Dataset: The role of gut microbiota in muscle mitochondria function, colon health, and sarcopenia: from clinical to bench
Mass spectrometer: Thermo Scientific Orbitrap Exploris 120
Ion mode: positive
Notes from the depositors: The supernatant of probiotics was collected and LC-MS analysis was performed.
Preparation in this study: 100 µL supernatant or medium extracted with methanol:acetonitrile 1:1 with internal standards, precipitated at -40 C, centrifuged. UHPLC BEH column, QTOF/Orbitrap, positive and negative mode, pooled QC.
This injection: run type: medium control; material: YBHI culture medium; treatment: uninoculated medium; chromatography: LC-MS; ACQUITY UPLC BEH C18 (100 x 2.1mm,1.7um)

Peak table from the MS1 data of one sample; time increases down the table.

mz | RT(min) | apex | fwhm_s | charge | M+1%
513.2 | 3.74 | 1.6e6 | 4 | - | -
691.4 | 3.74 | 1.5e6 | 6 | 1 | 41
613.1 | 3.74 | 1.4e6 | 3 | 1 | 48
687.8 | 3.74 | 1.1e6 | 3 | - | -
650.9 | 3.74 | 1.0e6 | 3 | - | -
650.4 | 3.74 | 9.9e5 | 3 | - | -
557.3 | 3.74 | 9.7e5 | 3 | - | -
760.4 | 3.74 | 7.6e5 | 3 | - | -
688.3 | 3.74 | 7.5e5 | 3 | - | -
672.4 | 3.74 | 6.4e5 | 3 | 1 | 49
465.2 | 3.74 | 5.6e5 | 3 | - | -
512.2 | 3.74 | 5.5e5 | 3 | - | -
791.4 | 3.74 | 5.3e5 | 7 | - | -
636.3 | 3.74 | 5.1e5 | 3 | - | -
624.8 | 3.74 | 4.6e5 | 3 | - | -
769.9 | 3.74 | 4.2e5 | 3 | - | -
663.3 | 3.74 | 4.1e5 | 5 | - | -
617.3 | 3.74 | 3.7e5 | 4 | - | -
1046.5 | 3.74 | 3.7e5 | 5 | - | -
559.8 | 3.74 | 3.5e5 | 3 | - | -
408.2 | 3.74 | 3.4e5 | 9 | - | -
385.3 | 3.74 | 3.3e5 | 4 | - | -
702.9 | 3.74 | 2.9e5 | 5 | - | -
402.2 | 3.75 | 2.5e6 | 4 | - | -
227.1 | 3.75 | 1.9e6 | 3 | - | -
570.2 | 3.75 | 1.7e6 | 5 | - | -
691.9 | 3.75 | 1.3e6 | 3 | - | -
283.0 | 3.75 | 1.2e6 | 3 | - | -
468.2 | 3.75 | 1.2e6 | 4 | - | -
890.4 | 3.75 | 1.1e6 | 3 | 1 | 57
245.1 | 3.75 | 9.8e5 | 4 | - | -
773.4 | 3.75 | 8.5e5 | 3 | - | -
648.3 | 3.75 | 7.1e5 | 7 | - | -
562.3 | 3.75 | 6.0e5 | 3 | - | -
902.4 | 3.75 | 3.4e5 | 3 | - | -
655.3 | 3.75 | 3.2e5 | 11 | - | -
497.8 | 3.75 | 3.1e5 | 3 | - | -
539.3 | 3.75 | 2.4e5 | 7 | - | -
223.6 | 3.76 | 2.2e6 | 3 | - | -
388.3 | 3.76 | 1.6e6 | 4 | - | -
533.2 | 3.76 | 9.3e5 | 3 | 1 | 50
277.1 | 3.76 | 5.1e5 | 4 | - | -
592.2 | 3.76 | 2.4e5 | 3 | - | -
83.2 | 3.77 | 2.7e6 | 4 | - | -
574.2 | 3.77 | 2.4e6 | 3 | - | -
343.1 | 3.77 | 1.4e6 | 4 | - | -
374.7 | 3.77 | 1.2e6 | 3 | - | -
462.2 | 3.77 | 1.2e6 | 5 | - | -
83.3 | 3.77 | 9.8e5 | 4 | - | -
590.1 | 3.77 | 8.5e5 | 3 | - | -
421.2 | 3.77 | 8.2e5 | 6 | - | -
463.2 | 3.77 | 8.2e5 | 3 | - | -
548.3 | 3.77 | 6.5e5 | 6 | - | -
379.1 | 3.77 | 5.0e5 | 3 | - | -
224.1 | 3.77 | 4.8e5 | 3 | - | -
766.4 | 3.77 | 3.6e5 | 8 | - | -
212.1 | 3.77 | 3.3e5 | 5 | - | -
695.4 | 3.77 | 2.6e5 | 11 | - | -
331.2 | 3.78 | 2.0e6 | 3 | - | -
458.2 | 3.78 | 1.8e6 | 9 | - | -
659.3 | 3.78 | 1.5e6 | 3 | 1 | 34
613.3 | 3.78 | 1.4e6 | 3 | 1 | 56
339.1 | 3.78 | 1.3e6 | 3 | - | -
428.3 | 3.78 | 1.0e6 | 11 | - | -
734.9 | 3.78 | 6.8e5 | 5 | - | -
961.5 | 3.78 | 5.0e5 | 8 | - | -
480.2 | 3.78 | 3.9e5 | 11 | - | -
242.1 | 3.78 | 3.2e5 | 3 | - | -
209.0 | 3.78 | 3.0e5 | 4 | - | -
296.1 | 3.79 | 2.4e6 | 3 | - | -
698.3 | 3.79 | 2.0e6 | 3 | 1 | 40
451.2 | 3.79 | 2.0e6 | 4 | 1 | 20
575.3 | 3.79 | 2.0e6 | 3 | - | -
885.4 | 3.79 | 1.0e6 | 4 | 1 | 53
127.0 | 3.79 | 9.4e5 | 5 | - | -
703.3 | 3.79 | 8.4e5 | 5 | - | -
269.0 | 3.81 | 2.8e6 | 3 | - | -
555.3 | 3.81 | 2.6e6 | 6 | 1 | 29
622.2 | 3.81 | 1.7e6 | 3 | - | -
85.0 | 3.81 | 1.0e6 | 6 | - | -
184.1 | 3.81 | 9.4e5 | 3 | - | -
125.0 | 3.81 | 8.0e5 | 3 | - | -
537.2 | 3.81 | 7.7e5 | 3 | - | -
504.2 | 3.81 | 6.7e5 | 8 | - | -
649.3 | 3.81 | 5.6e5 | 4 | - | -
735.4 | 3.81 | 5.3e5 | 5 | - | -
97.0 | 3.81 | 5.3e5 | 3 | - | -
652.8 | 3.81 | 5.0e5 | 4 | - | -
71.3 | 3.81 | 4.9e5 | 3 | - | -
653.3 | 3.81 | 4.7e5 | 13 | - | -
787.4 | 3.81 | 3.2e5 | 3 | - | -
645.3 | 3.82 | 3.5e6 | 3 | - | -
543.3 | 3.82 | 2.9e6 | 3 | 1 | 23
680.0 | 3.82 | 2.3e6 | 5 | - | -
926.0 | 3.82 | 2.0e6 | 5 | 1 | 71
330.1 | 3.82 | 2.0e6 | 5 | - | -
679.7 | 3.82 | 2.0e6 | 5 | 1 | 33
926.5 | 3.82 | 2.0e6 | 5 | 1 | 35
403.2 | 3.82 | 2.0e6 | 3 | - | -
444.3 | 3.82 | 1.6e6 | 7 | - | -
547.3 | 3.82 | 1.2e6 | 3 | - | -
381.1 | 3.82 | 1.2e6 | 6 | - | -
488.3 | 3.82 | 1.1e6 | 3 | - | -
542.2 | 3.82 | 9.2e5 | 3 | - | -
1030.5 | 3.82 | 6.2e5 | 3 | - | -
1030.0 | 3.82 | 6.1e5 | 5 | 1 | 89
545.7 | 3.82 | 3.7e5 | 3 | - | -
618.0 | 3.82 | 3.6e5 | 4 | - | -
115.1 | 3.82 | 3.2e5 | 4 | - | -
617.7 | 3.82 | 3.1e5 | 5 | - | -
384.2 | 3.83 | 3.5e6 | 3 | - | -
374.2 | 3.83 | 2.8e6 | 12 | - | -
299.0 | 3.83 | 2.4e6 | 3 | - | -
145.0 | 3.83 | 2.0e6 | 5 | - | -
436.2 | 3.83 | 1.4e6 | 5 | - | -
302.2 | 3.83 | 1.2e6 | 3 | - | -
825.4 | 3.83 | 1.1e6 | 3 | 1 | 52
729.4 | 3.83 | 1.1e6 | 5 | 1 | 29
474.3 | 3.83 | 1.1e6 | 3 | - | -
443.7 | 3.83 | 9.0e5 | 4 | - | -
499.2 | 3.83 | 7.4e5 | 5 | - | -
871.5 | 3.83 | 4.7e5 | 3 | - | -
618.3 | 3.83 | 3.7e5 | 11 | - | -
412.2 | 3.83 | 3.7e5 | 4 | - | -
879.3 | 3.83 | 3.2e5 | 3 | - | -
113.1 | 3.83 | 2.6e5 | 6 | - | -
435.2 | 3.84 | 2.8e6 | 3 | - | -
507.2 | 3.84 | 2.3e6 | 3 | 1 | 31
707.2 | 3.84 | 2.3e6 | 6 | 1 | 31
342.1 | 3.84 | 1.5e6 | 7 | - | -
1056.6 | 3.84 | 1.2e6 | 3 | - | -
600.2 | 3.84 | 1.1e6 | 3 | - | -
370.2 | 3.84 | 1.1e6 | 3 | - | -
405.2 | 3.84 | 1.1e6 | 5 | - | -
685.3 | 3.84 | 8.1e5 | 3 | - | -
481.2 | 3.84 | 6.4e5 | 3 | - | -
270.2 | 3.85 | 3.2e6 | 5 | - | -
303.2 | 3.85 | 3.1e6 | 3 | - | -
406.1 | 3.85 | 3.0e6 | 2 | 1 | 22
595.3 | 3.85 | 2.0e6 | 3 | - | -
198.1 | 3.85 | 1.8e6 | 3 | - | -
475.2 | 3.85 | 1.7e6 | 3 | - | -
592.3 | 3.85 | 1.3e6 | 3 | - | -
310.2 | 3.85 | 1.2e6 | 4 | - | -
780.5 | 3.85 | 1.2e6 | 5 | 1 | 35
671.3 | 3.85 | 1.1e6 | 4 | - | -
652.3 | 3.85 | 1.0e6 | 5 | - | -
500.3 | 3.85 | 9.1e5 | 5 | - | -
238.0 | 3.85 | 9.0e5 | 3 | 1 | 20
651.3 | 3.85 | 6.9e5 | 3 | - | -
551.3 | 3.85 | 6.8e5 | 4 | - | -
673.9 | 3.85 | 5.8e5 | 3 | - | -
606.3 | 3.85 | 3.7e5 | 3 | - | -
331.2 | 3.86 | 3.0e6 | 3 | - | -
154.1 | 3.86 | 1.7e6 | 2 | - | -
373.2 | 3.86 | 1.6e6 | 3 | - | -
818.4 | 3.86 | 1.3e6 | 4 | 1 | 40
503.2 | 3.86 | 1.2e6 | 3 | - | -
597.3 | 3.86 | 9.8e5 | 3 | - | -
1054.0 | 3.86 | 8.4e5 | 3 | 1 | 71
203.1 | 3.86 | 7.5e5 | 9 | - | -
597.8 | 3.86 | 7.5e5 | 6 | - | -
511.2 | 3.86 | 7.3e5 | 3 | - | -
898.5 | 3.86 | 7.2e5 | 3 | - | -
252.1 | 3.86 | 6.9e5 | 10 | - | -
387.2 | 3.86 | 6.7e5 | 3 | - | -
400.3 | 3.86 | 5.7e5 | 3 | - | -
506.2 | 3.86 | 5.4e5 | 3 | - | -
917.4 | 3.86 | 4.2e5 | 5 | - | -
1070.0 | 3.86 | 3.7e5 | 3 | - | -
499.3 | 3.86 | 3.7e5 | 4 | - | -
603.7 | 3.86 | 3.6e5 | 4 | - | -
313.1 | 3.86 | 3.5e5 | 6 | - | -
269.1 | 3.86 | 3.3e5 | 3 | - | -
251.1 | 3.86 | 3.3e5 | 5 | - | -
681.3 | 3.86 | 2.8e5 | 4 | - | -
402.2 | 3.87 | 1.5e6 | 3 | - | -
1054.5 | 3.87 | 1.2e6 | 3 | 1 | 40
297.1 | 3.87 | 8.2e5 | 4 | - | -
635.1 | 3.87 | 7.7e5 | 4 | - | -
482.3 | 3.87 | 7.4e5 | 4 | - | -
698.8 | 3.87 | 7.0e5 | 3 | - | -
392.1 | 3.87 | 6.2e5 | 4 | - | -
892.4 | 3.87 | 4.9e5 | 5 | 1 | 54
265.1 | 3.87 | 3.4e5 | 7 | - | -
425.3 | 3.87 | 3.2e5 | 6 | - | -
590.3 | 3.88 | 3.5e6 | 3 | 1 | 26
590.8 | 3.88 | 2.0e6 | 3 | - | -
332.2 | 3.88 | 1.8e6 | 3 | - | -
242.1 | 3.88 | 1.6e6 | 4 | - | -
767.4 | 3.88 | 1.3e6 | 3 | 1 | 58
245.1 | 3.88 | 1.0e6 | 3 | - | -
799.3 | 3.88 | 8.5e5 | 4 | - | -
371.2 | 3.88 | 6.5e5 | 11 | - | -
352.1 | 3.88 | 6.3e5 | 5 | - | -
529.3 | 3.88 | 6.2e5 | 9 | - | -
627.3 | 3.88 | 6.2e5 | 3 | - | -
240.1 | 3.88 | 4.2e5 | 3 | - | -
686.3 | 3.88 | 3.8e5 | 11 | - | -
736.4 | 3.88 | 3.6e5 | 4 | - | -
